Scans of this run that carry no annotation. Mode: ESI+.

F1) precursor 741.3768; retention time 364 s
mz = [89.0391,129.0645,132.1007,145.0249,145.0398,146.0281,177.0551,178.0609,195.0772,212.0995,214.1161,223.0766,229.0798,240.0969,243.1297,243.1463,244.1456,256.1668,281.0509,309.0982,310.0694,310.0920,310.1069,313.1919,325.1831,354.1663,371.1947,416.2142,428.1704,428.2259,441.1295,441.1543,442.1383,442.1594,574.1829];
intensity = [0.027,0.119,0.071,0.178,0.023,0.035,0.898,0.260,0.053,0.195,0.147,0.086,0.108,0.633,0.179,0.030,0.030,0.061,0.048,0.838,0.050,0.235,0.352,0.076,0.034,0.243,1.000,0.176,0.079,0.040,0.080,0.151,0.292,0.050,0.034];

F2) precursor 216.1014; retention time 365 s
mz = [71.9524,77.0439,84.0797,115.0535,127.0503,128.0601,129.0649,130.0748,136.0805,139.0499,140.0473,141.0652,141.0748,142.0784,143.0730,144.0821,152.0618,153.0686,154.0641,155.0738,156.0849,167.0698,168.0808,169.0900,170.0477,170.0827,170.0956,180.0170,182.0506,183.0653,184.0744,186.0915,196.0740,197.0831,198.0887,198.1123];
intensity = [0.027,0.037,0.063,0.131,0.114,0.216,0.054,0.109,0.037,0.081,0.038,0.101,0.063,0.038,0.038,0.038,0.235,0.164,0.223,0.152,0.119,0.130,0.220,0.193,0.069,0.028,0.028,0.028,0.057,0.507,0.693,0.043,0.400,0.030,1.000,0.037];

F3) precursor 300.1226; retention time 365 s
mz = [70.0685,84.0459,86.0985,91.0519,106.0675,129.0602,130.0604,130.0690,131.0674,146.0572,147.0671,152.0650,158.0603,159.0637,162.0569,163.0647,165.0685,167.0571,167.0858,176.0560,179.0837,182.0590,186.0663,189.0677,190.0269,190.0782,191.0849,209.0843,219.0813,223.0817,237.0825,237.0955,241.0797,251.9828,254.1011,254.1193];
intensity = [0.243,0.231,0.261,0.157,0.210,0.198,0.177,0.155,0.388,0.223,0.200,0.503,0.256,0.306,0.630,0.248,0.521,0.226,0.376,0.206,0.182,0.550,0.159,0.534,0.187,0.442,1.000,0.154,0.587,0.174,0.863,0.478,0.241,0.154,0.340,0.617];

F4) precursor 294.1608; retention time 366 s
mz = [70.0687,84.0461,86.0591,86.0990,95.0604,110.0744,120.0787,128.0502,135.0855,147.0824,154.9906,160.0811,168.0820,196.0853,221.0853,223.0845,235.1203,237.1302,251.1614,258.0836,259.1219,266.1220,266.1385,266.1707,276.1413,294.1640];
intensity = [0.062,0.073,0.011,0.021,0.044,0.036,0.131,0.013,0.026,0.041,0.043,0.014,0.096,0.112,0.118,0.017,0.017,0.158,0.036,0.073,0.055,0.186,0.130,0.130,0.274,1.000];

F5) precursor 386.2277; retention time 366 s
mz = [69.0712,70.0674,86.1007,98.0605,98.0935,126.0571,130.0880,144.1041,148.0776,215.1373,223.1445,227.1478,250.0388,269.1515,299.1182,322.1024,340.2256,386.2319];
intensity = [0.117,0.344,0.075,0.060,0.200,0.068,0.299,0.520,0.049,1.000,0.120,0.091,0.032,0.033,0.070,0.109,0.074,0.119];

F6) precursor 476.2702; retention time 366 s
mz = [60.0456,72.0824,86.0968,97.0320,144.0788,145.0770,173.1265,183.1146,201.1209,216.1050,216.1195,232.1102,268.1984,276.1649,288.1575,296.1864,314.2065,363.1868,383.2285,401.2339,458.1257,458.2430,458.2692];
intensity = [0.025,0.110,1.000,0.032,0.039,0.312,0.787,0.438,0.867,0.048,0.238,0.099,0.159,0.376,0.521,0.612,0.659,0.247,0.506,0.486,0.069,0.312,0.138];

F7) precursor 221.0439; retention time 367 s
mz = [51.0248,53.0411,65.0414,68.9977,71.0138,75.0275,77.0413,78.0513,79.0591,91.0561,94.0426,95.0511,103.0599,107.0474,119.0493,121.0307,131.0053,135.0447,135.0910,137.0562,147.0446,151.0338,161.1012,175.0289,175.0379,175.0895,175.1124,193.0417,203.0328,221.0407];
intensity = [0.023,0.039,0.240,0.058,0.036,0.028,0.089,0.028,0.029,0.315,0.093,0.057,0.033,0.050,0.365,0.106,0.086,0.037,0.099,0.025,1.000,0.026,0.027,0.042,0.071,0.057,0.028,0.022,0.213,0.570];

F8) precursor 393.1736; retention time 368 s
mz = [86.0955,87.0949,87.1040,120.0781,122.0207,124.0722,133.0387,136.0736,144.0801,145.0840,149.0346,150.0247,150.0468,151.0312,152.0285,169.0818,170.0931,181.0474,186.0850,192.0671,213.0679,217.0871,235.0708,243.1212,250.1579,261.1122,261.1360,262.0789,262.0976,280.0883,296.1646,301.1080,301.1472,311.1799,375.1415,393.1705];
intensity = [0.064,0.019,0.032,0.120,0.023,0.031,0.024,0.056,0.181,0.058,0.025,0.097,0.034,0.042,0.051,0.027,0.098,0.028,0.075,0.038,0.040,0.020,0.042,0.021,0.043,0.066,0.033,0.133,0.022,0.587,0.024,0.048,0.048,0.024,0.040,1.000];

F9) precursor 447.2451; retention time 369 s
mz = [60.0503,69.0739,86.0967,121.0689,134.0564,142.0563,149.0278,173.1293,177.0633,184.0629,201.1209,201.1347,207.0271,213.1216,217.1371,219.0827,247.1309,314.2320,343.0282,350.1904,350.2110,411.1516];
intensity = [0.036,0.058,0.439,0.077,0.080,0.028,0.085,1.000,0.123,0.063,0.164,0.131,0.100,0.372,0.137,0.103,0.947,0.164,0.129,0.130,0.173,0.188];

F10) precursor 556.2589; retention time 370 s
mz = [70.0667,84.0434,86.0970,125.1055,148.0587,173.1309,177.0511,181.0948,183.1182,191.0533,191.0845,201.1254,209.0883,217.0746,217.0902,223.1000,229.1596,235.0942,244.1289,251.1096,267.1457,276.1664,294.1823,312.0909,322.1705,330.1523,348.1875,363.2061,389.1396,391.1885,404.0882,409.2014,409.2328,520.2546,538.2567,556.2525];
intensity = [0.062,0.062,0.194,0.060,0.172,0.248,0.072,0.272,0.127,0.074,0.037,0.172,0.281,0.079,0.060,0.101,0.122,0.660,0.063,0.085,0.033,0.045,0.139,0.095,0.073,0.122,0.100,0.051,0.053,0.625,0.054,0.463,0.054,0.123,0.484,1.000];

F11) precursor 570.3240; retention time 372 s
mz = [70.0674,72.0818,130.0515,147.0757,169.0972,186.1149,197.0898,214.1175,227.1044,244.1291,310.1697,327.2076,357.2081,424.2455,570.3193];
intensity = [0.041,0.048,0.043,0.155,0.051,0.023,0.071,0.221,0.086,1.000,0.027,0.042,0.125,0.026,0.256];

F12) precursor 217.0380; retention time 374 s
mz = [55.0569,56.9654,67.0556,69.0738,71.9306,72.9384,82.9802,84.9608,127.0434,141.0748,143.0639,144.0756,154.0587,155.0602,155.0746,168.0758,199.0899];
intensity = [0.244,0.198,0.108,0.055,0.056,0.393,0.060,1.000,0.148,0.312,0.079,0.316,0.082,0.123,0.246,0.085,0.093];

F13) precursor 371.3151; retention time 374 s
mz = [73.0477,86.0978,111.0424,129.0517,133.0146,144.1022,147.0687,161.0565,176.0709,178.0875,178.9638,179.0004,192.9837,201.1261,205.0155,207.0303,222.9344,229.1554,240.1038,248.9882,250.9658,252.9443,265.0206,266.9960,268.9725,281.0512,285.0057,355.0688];
intensity = [0.251,0.049,0.040,0.052,0.074,0.038,0.048,0.084,0.037,0.195,0.090,0.021,0.039,0.044,0.059,0.070,0.124,0.043,0.024,0.175,0.465,0.051,0.138,1.000,0.071,0.288,0.052,0.228];

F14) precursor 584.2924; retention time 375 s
mz = [70.0677,86.0963,181.0986,183.1126,183.1508,199.1055,211.0989,226.1224,227.1008,245.1127,283.1223,323.1527,324.1860,340.1739,340.1875,358.2005,584.2859];
intensity = [0.226,0.018,0.016,0.027,0.027,0.281,0.035,0.012,0.544,0.588,0.020,0.029,0.239,0.204,0.211,0.075,1.000];

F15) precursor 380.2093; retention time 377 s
mz = [55.0600,72.0827,73.0880,91.0545,95.0485,118.0633,119.0490,120.0824,121.0831,129.1001,130.1061,136.0759,144.0768,145.0278,178.0994,190.1200,205.1086,206.0991,217.1536,235.0746,235.1432,263.1283,263.1474,380.2117];
intensity = [0.035,0.221,0.020,0.064,0.023,0.060,0.059,0.155,0.138,0.076,0.054,1.000,0.028,0.038,0.042,0.141,0.034,0.045,0.058,0.036,0.443,0.057,0.114,0.023];

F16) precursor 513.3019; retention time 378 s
mz = [70.0692,116.0676,147.0839,171.1135,185.1085,213.1209,229.1204,244.1322,264.1104,309.0873,370.1866,447.1099,467.1774,495.1829];
intensity = [0.259,0.200,0.030,0.130,0.135,0.289,0.075,1.000,0.161,0.174,0.191,0.052,0.161,0.110];

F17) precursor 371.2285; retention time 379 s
mz = [55.0584,70.0669,72.0823,73.0490,83.0541,86.0965,111.0427,116.0680,129.0546,129.1021,133.0139,143.0792,144.1021,147.0636,177.0995,178.0851,178.9607,190.9985,192.9787,201.1226,205.0151,206.9993,207.0317,215.1373,222.9289,222.9413,248.9877,250.9675,256.1620,265.0161,266.1496,266.9975,281.0486,285.0144,339.0545,355.0682];
intensity = [0.029,0.050,0.060,0.325,0.021,0.083,0.034,0.028,0.050,0.037,0.034,0.044,0.070,0.044,0.024,0.101,0.078,0.056,0.031,0.081,0.058,0.022,0.045,0.023,0.073,0.056,0.141,0.484,0.044,0.112,0.030,1.000,0.122,0.057,0.038,0.437];

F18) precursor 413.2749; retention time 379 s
mz = [55.0643,69.0710,70.0673,72.0838,86.0978,138.0555,169.1290,171.1479,171.1550,187.1087,195.0810,199.1775,210.9930,213.1152,215.1384,227.1678,227.1820,237.0945,281.0840,314.2119,349.1230,395.1748];
intensity = [0.056,0.042,0.470,0.051,0.236,0.047,0.039,0.124,0.039,0.734,0.028,0.247,0.022,0.109,1.000,0.045,0.060,0.077,0.050,0.071,0.037,0.060];

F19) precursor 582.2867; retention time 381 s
mz = [70.0667,84.0403,84.0474,86.1009,129.0661,165.1022,171.0713,181.0549,183.1020,195.0770,196.0634,197.1343,200.1337,211.1112,212.1020,213.0866,228.1357,230.1134,240.0906,240.1125,325.1785,325.1870,335.1670,353.1819,378.1384,422.2104,439.2235,450.1856,467.2153,467.2520,468.2122,565.2618,582.2809];
intensity = [0.041,0.067,0.022,0.203,0.193,0.125,0.095,0.033,0.033,0.407,0.323,0.137,0.172,0.141,0.283,0.195,0.824,0.221,0.733,0.113,0.132,0.088,0.045,1.000,0.095,0.825,0.382,0.052,0.789,0.210,0.684,0.434,0.323];

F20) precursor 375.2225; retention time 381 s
mz = [55.0589,60.0473,69.0382,72.0815,73.0506,84.0462,86.0987,91.0573,117.0626,137.0501,145.0577,156.0834,167.0685,169.0773,173.1228,175.1036,186.0827,195.0868,195.1009,198.0605,198.1160,214.0558,216.1380,220.0123,226.1100,231.1671,242.0553,244.1363,267.0820,311.0717,313.0749,329.1385,357.0763];
intensity = [0.116,0.121,0.087,1.000,0.022,0.096,0.291,0.075,0.056,0.092,0.314,0.033,0.135,0.136,0.103,0.104,0.320,0.401,0.219,0.331,0.331,0.076,0.077,0.155,0.373,0.337,0.203,0.204,0.085,0.138,0.092,0.047,0.813];

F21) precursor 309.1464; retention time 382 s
mz = [70.0665,84.0498,85.0283,89.0398,103.0575,115.0333,117.0326,119.0798,120.0798,120.0858,128.9931,134.0236,134.0307,138.0528,141.0739,145.0277,149.0607,154.0648,164.0730,177.0554,208.0130,209.0865,212.0950,217.0746,217.1339,226.1128,227.0954,228.0417,245.1203,245.1430,246.1274,249.0731,263.0449,263.0735,263.1513,309.1428];
intensity = [0.201,0.079,0.037,0.134,0.040,0.021,0.289,0.022,0.069,0.022,0.030,0.023,0.046,0.070,0.024,0.788,0.214,0.033,0.026,1.000,0.029,0.144,0.068,0.039,0.068,0.030,0.040,0.030,0.021,0.218,0.042,0.031,0.065,0.032,0.032,0.175];

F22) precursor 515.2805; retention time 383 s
mz = [60.0475,70.0638,72.0863,144.0963,159.1127,171.1082,186.1266,187.1045,213.1131,213.1275,214.1117,217.1058,218.1207,223.1116,227.0922,230.1254,231.1026,272.1636,301.1441,301.1660,372.2394,382.2246,400.2191,470.3029,515.2728];
intensity = [0.069,0.074,0.075,0.142,0.854,0.116,0.241,0.282,0.086,0.086,0.151,0.087,0.131,0.044,0.133,0.179,0.090,0.097,0.947,0.307,0.228,0.231,1.000,0.064,0.469];

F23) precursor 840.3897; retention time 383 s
mz = [70.0671,115.0868,136.0783,147.0806,177.0511,209.1004,226.1160,243.1156,244.1243,261.1178,261.1303,278.1371,278.1455,309.0808,371.2108,389.1602,389.1808,389.2073,441.1415,452.2063,469.2394,470.2341,486.2076,486.2396,569.2802,595.3255,597.2612,632.2758,632.3163,694.3041,840.3895];
intensity = [0.020,0.023,0.047,0.029,0.036,0.039,0.185,0.025,0.284,0.026,0.026,0.040,0.018,0.028,0.021,0.016,0.149,0.048,0.034,0.212,0.493,0.047,0.024,0.166,0.039,0.026,0.741,0.074,0.244,0.128,1.000];

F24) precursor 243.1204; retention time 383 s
mz = [72.0858,86.0985,115.0489,115.0625,129.0196,129.0565,131.0036,141.0245,141.1326,142.0680,143.0706,154.0684,167.0285,169.0423,169.0768,170.0585,181.0748,182.0884,183.0567,195.0829,197.0606,197.0855,225.0628];
intensity = [0.063,0.137,0.119,0.040,0.126,0.126,0.127,0.175,0.044,0.044,0.132,0.183,0.381,0.336,1.000,0.240,0.198,0.099,0.549,0.103,0.207,0.518,0.498];

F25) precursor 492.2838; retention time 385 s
mz = [72.0912,151.0458,154.0798,180.1023,198.1124,207.1133,212.1333,216.1265,246.0432,247.1103,263.1752,272.1030,291.1668,293.1919,311.1859,311.2120,333.2383,349.2032,349.2270,350.2086,357.2009,364.2318,377.2057,378.1835,395.2011,395.2209,395.2392,408.2417,408.2557,408.2682,420.2508,438.2522,438.2822,456.2741,475.2784,492.2845];
intensity = [0.014,0.013,0.040,0.022,0.030,0.031,0.055,0.083,0.034,0.025,0.144,0.035,0.055,0.046,0.028,0.019,0.020,0.010,0.070,0.030,0.101,0.036,0.021,0.031,0.021,0.133,0.075,0.016,0.087,0.043,0.011,0.034,0.051,0.103,0.023,1.000];

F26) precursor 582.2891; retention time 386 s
mz = [84.0485,86.0964,129.0641,171.0780,183.1130,195.0734,195.0843,196.0569,197.1244,200.1427,212.1022,228.1340,230.1084,240.0984,308.1660,309.1102,309.1320,325.1938,336.1556,339.1640,343.1881,353.1829,405.1703,405.2008,422.1939,422.2122,439.2139,439.2321,450.1996,467.2211,468.1949,468.2143,468.2459,565.2569,565.2824,582.2922];
intensity = [0.116,0.115,0.170,0.132,0.152,0.168,0.073,0.136,0.078,0.058,0.240,0.579,0.244,0.900,0.079,0.059,0.092,0.257,0.096,0.097,0.188,0.757,0.174,0.076,0.375,0.238,0.094,0.251,0.127,1.000,0.186,0.138,0.065,0.294,0.107,0.550];

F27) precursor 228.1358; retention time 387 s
mz = [55.9380,72.9398,77.0409,91.0539,103.0571,105.0724,109.0516,118.0603,128.0724,136.0746,182.0557];
intensity = [0.139,0.398,0.613,0.089,0.047,1.000,0.049,0.202,0.158,0.217,0.251];

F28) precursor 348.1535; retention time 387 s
mz = [55.0559,70.0639,72.0792,86.0949,98.9878,100.9392,115.0527,129.0678,147.0318,162.0785,197.1048,198.0789,198.1032,198.1110,216.1215,238.1127,330.0955,348.1535];
intensity = [0.033,0.019,0.057,0.146,0.067,0.023,0.048,0.025,0.054,0.114,0.126,0.063,0.095,0.331,0.066,0.069,0.204,1.000];

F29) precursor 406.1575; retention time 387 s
mz = [53.0453,84.0462,107.0872,131.0865,141.0523,149.0979,165.0526,165.0943,167.1016,176.0176,177.0648,191.1072,200.0102,200.0806,201.0193,209.0516,209.1170,210.0455,214.0177,220.0186,227.0924,227.1259,231.0760,238.1030,370.1312,388.1266,388.1457,388.1625];
intensity = [0.036,0.091,0.026,0.227,0.088,0.272,0.095,0.095,0.208,0.066,0.033,0.240,0.070,0.140,0.070,0.072,0.555,0.108,0.217,0.073,0.112,1.000,0.113,0.038,0.048,0.390,0.219,0.073];

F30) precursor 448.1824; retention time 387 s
mz = [70.0692,84.0462,86.0936,97.0303,115.0383,139.0540,149.0606,150.0642,167.0721,168.0824,169.0920,171.0632,171.0872,181.0598,200.0601,216.0893,227.0626,229.0809,243.1016,290.1278,302.1340,315.0270,385.1504,430.1732,430.1894];
intensity = [0.122,0.053,0.054,0.172,0.094,0.069,0.107,0.071,0.151,0.340,0.151,0.076,0.152,0.157,0.082,0.043,0.044,0.044,0.182,0.149,0.152,0.155,1.000,0.091,0.181];

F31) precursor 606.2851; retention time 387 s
mz = [70.0680,101.0735,105.0714,176.0906,181.0557,181.0667,181.0997,199.1150,209.0951,216.0942,221.1032,233.1236,233.1375,235.1257,249.0928,263.1349,279.0919,309.0993,320.1298,327.1322,328.2172,330.1865,344.1520,373.1800,378.1406,391.2028,430.1030,463.2271,474.0707,474.1875,491.2015,491.2241,491.2459,552.3165,570.3250,606.2818];
intensity = [0.066,0.116,0.118,0.055,0.063,0.056,0.070,0.059,0.068,0.192,0.187,0.056,0.072,0.064,0.280,0.297,0.070,0.055,0.056,0.085,0.114,0.057,0.589,0.412,0.559,0.145,0.087,0.427,0.091,0.091,0.139,0.058,0.278,0.111,0.275,1.000];

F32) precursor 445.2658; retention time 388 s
mz = [69.0708,84.0421,86.0974,102.0507,130.0485,147.0676,148.0623,156.0838,157.1325,174.0979,182.0408,185.1254,186.0912,199.1769,203.1031,203.1225,209.0983,213.1018,217.0808,227.0954,233.1086,233.1210,253.1926,261.1143,261.1451,266.0864,298.2099,298.2233,341.0184,399.1853];
intensity = [0.043,0.026,0.723,0.075,0.078,0.097,0.224,0.186,0.526,0.085,0.054,0.365,0.033,0.040,0.023,0.103,0.046,0.035,0.047,0.024,0.025,0.025,0.077,0.026,1.000,0.026,0.201,0.062,0.104,0.048];

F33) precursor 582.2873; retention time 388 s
mz = [84.0439,86.0993,116.0700,129.0663,171.0723,183.1088,195.0772,196.0631,197.1344,200.1429,212.0997,213.0854,223.0684,228.1353,229.1178,230.1137,231.1176,240.0971,308.1587,309.1440,325.1891,336.1473,353.1805,405.1623,405.1830,422.1860,422.2102,439.2329,450.1931,467.2290,468.1937,468.2141,564.2488,564.2991,565.2538,582.2839];
intensity = [0.093,0.226,0.061,0.216,0.137,0.206,0.150,0.315,0.105,0.093,0.234,0.187,0.053,0.445,0.059,0.249,0.064,0.759,0.110,0.073,0.328,0.131,0.753,0.084,0.078,0.165,0.519,0.112,0.114,1.000,0.136,0.245,0.128,0.057,0.389,0.704];

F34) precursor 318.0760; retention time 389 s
mz = [55.0573,60.0476,69.0751,70.0689,71.9298,72.0825,86.0979,98.9568,112.9919,114.0980,120.0652,121.9942,124.9680,128.1103,132.1044,135.0436,139.9991,142.9787,147.0686,158.0037,159.1105,159.1222,167.0109,167.9953,173.1288,175.0837,176.0100,187.1073,196.1054,201.1204,217.0348,219.1365,225.0309,226.0612,278.0331,300.1294];
intensity = [0.234,0.218,0.100,0.111,0.073,1.000,0.488,0.069,0.073,0.061,0.088,0.083,0.051,0.163,0.493,0.187,0.054,0.138,0.084,0.354,0.289,0.079,0.149,0.090,0.511,0.091,0.107,0.330,0.145,0.122,0.051,0.966,0.121,0.130,0.154,0.080];

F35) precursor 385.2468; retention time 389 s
mz = [55.0593,70.0683,70.0756,71.0697,72.0843,84.0461,102.0578,103.0564,116.0702,143.1171,144.0989,149.0898,156.0850,158.0808,159.0888,164.9800,171.1084,177.0982,181.1006,182.1042,196.0877,209.0913,210.0947,210.1067,241.1043,267.0508,270.1896,344.1126,367.1207];
intensity = [0.085,0.192,0.096,0.065,0.228,0.615,0.058,0.078,0.062,0.321,0.046,0.140,0.144,0.193,0.097,0.049,1.000,0.459,0.413,0.465,0.215,0.055,0.139,0.167,0.059,0.188,0.661,0.284,0.220];

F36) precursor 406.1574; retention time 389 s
mz = [72.0828,84.0518,86.0962,131.0837,132.9598,135.0427,163.1137,166.0903,167.0100,167.0766,171.9845,187.1102,188.1125,189.9937,191.1041,197.0968,204.1235,209.1169,217.0685,217.9916,227.1253,229.0712,233.0527,240.0427,244.0953,247.1271,256.1074,268.0642,292.0147,370.1201,388.1374,406.1593];
intensity = [0.022,0.036,0.032,0.020,0.040,0.041,0.045,0.023,0.045,0.034,0.034,0.048,0.036,0.048,0.060,0.025,0.013,0.101,0.026,0.013,0.026,0.026,0.027,0.041,0.096,0.055,0.056,0.014,0.045,0.051,0.129,1.000];

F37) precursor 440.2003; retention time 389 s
mz = [70.0683,72.0804,86.0979,86.1022,112.0355,120.0882,144.0999,164.0713,186.1164,216.1359,218.0823,231.1371,240.0832,254.0929,288.0605,417.6558,422.1701,440.1948];
intensity = [0.173,0.035,0.115,0.077,0.263,0.363,0.597,0.053,0.057,0.244,0.245,0.126,0.257,0.132,0.281,0.169,0.170,1.000];

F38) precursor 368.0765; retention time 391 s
mz = [74.0053,86.0091,86.0971,88.0374,100.0174,122.0281,128.0168,131.1095,132.0125,134.0596,137.0590,142.0670,146.0688,149.0518,149.0667,152.0547,155.0403,160.0746,161.0582,163.9817,174.0241,181.0625,183.1099,200.0723,219.0837,223.0979,225.1123,249.0487,249.0676,254.9845,255.0949,283.1030,323.1465,351.0475,368.0756];
intensity = [0.047,0.064,1.000,0.026,0.027,0.030,0.031,0.031,0.066,0.023,0.126,0.121,0.049,0.025,0.066,0.038,0.059,0.034,0.034,0.078,0.116,0.055,0.073,0.029,0.020,0.020,0.081,0.032,0.064,0.054,0.022,0.051,0.036,0.120,0.291];

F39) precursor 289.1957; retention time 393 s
mz = [55.0566,56.0563,56.0633,57.0606,58.0607,72.0822,73.0865,84.0839,86.0981,87.0461,87.1001,129.0699,130.1065,132.0871,132.1023,133.1074,135.0941,143.1162,144.1194,152.0777,154.0664,157.0898,158.0964,159.1019,167.0712,170.0652,171.0582,180.0805,189.1210,190.1275,194.0807,203.1177,260.1281,271.1206,271.1480,289.1917];
intensity = [0.286,0.089,0.030,0.040,0.020,1.000,0.389,0.069,0.260,0.045,0.180,0.020,0.100,0.061,0.303,0.168,0.072,0.278,0.237,0.043,0.022,0.077,0.138,0.033,0.091,0.069,0.035,0.047,0.218,0.352,0.025,0.125,0.043,0.058,0.043,0.030];

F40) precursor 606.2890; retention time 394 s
mz = [60.0485,70.0657,84.0470,105.0640,120.0790,156.0751,164.0343,166.0854,171.1486,176.0773,181.0642,181.0930,182.0837,208.1076,209.0960,216.0987,221.1021,249.0962,263.1392,279.1306,327.1353,344.1569,350.1543,373.1874,374.1712,378.1395,378.1542,391.1964,408.1576,463.2284,491.2052,491.2409,560.2245,588.2322,589.2766,606.2828];
intensity = [0.037,0.045,0.061,0.070,0.041,0.044,0.085,0.034,0.037,0.050,0.076,0.051,0.051,0.085,0.055,0.336,0.113,0.182,0.324,0.111,0.051,0.579,0.035,0.082,0.096,0.243,0.146,0.094,0.038,0.041,0.109,0.131,0.034,0.086,0.046,1.000];

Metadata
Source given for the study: vinegar
MS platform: Agilent 5977B,  TripleTOF5600
Run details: material: commercial vinegar
Title: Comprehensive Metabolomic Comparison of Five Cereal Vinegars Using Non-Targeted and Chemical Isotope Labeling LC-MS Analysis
